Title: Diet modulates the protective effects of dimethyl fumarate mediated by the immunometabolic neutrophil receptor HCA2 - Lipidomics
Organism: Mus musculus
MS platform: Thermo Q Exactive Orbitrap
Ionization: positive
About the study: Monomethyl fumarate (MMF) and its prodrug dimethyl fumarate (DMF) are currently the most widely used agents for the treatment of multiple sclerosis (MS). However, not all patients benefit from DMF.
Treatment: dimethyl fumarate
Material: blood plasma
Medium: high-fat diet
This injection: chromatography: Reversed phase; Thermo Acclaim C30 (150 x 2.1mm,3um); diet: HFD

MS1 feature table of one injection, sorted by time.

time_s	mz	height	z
127	721.331	1.7e5	1
129	514.289	5.7e5	1
129	716.376	2.4e5	1
129	459.353	2.3e5	1
129	389.970	2.3e5	-
130	566.321	1.7e6	-
130	588.303	2.3e5	-
130	860.201	1.8e5	-
131	455.270	4.8e6	1
131	542.322	1.5e6	-
131	422.324	4.5e5	1
131	564.303	2.4e5	-
131	879.570	1.9e5	-
132	372.309	2.1e6	1
132	394.329	1.7e6	1
132	371.325	1.5e5	-
134	826.492	2.0e5	-
134	393.307	1.8e5	-
134	680.440	1.6e5	-
134	861.205	1.5e5	1
135	492.306	2.6e6	1
135	383.202	3.6e5	-
135	870.039	3.3e5	-
135	880.541	3.2e5	-
135	913.814	3.0e5	-
135	870.796	2.8e5	-
135	875.545	2.5e5	-
135	782.471	2.3e5	-
135	749.221	2.2e5	-
135	455.215	1.8e5	-
135	905.561	1.8e5	-
135	868.869	1.6e5	-
137	540.303	9.0e6	1
137	490.288	5.1e6	1
137	556.277	3.6e6	1
137	481.230	2.8e6	1
137	506.262	2.0e6	1
137	739.493	1.8e6	1
137	500.311	1.7e6	-
137	450.295	1.5e6	1
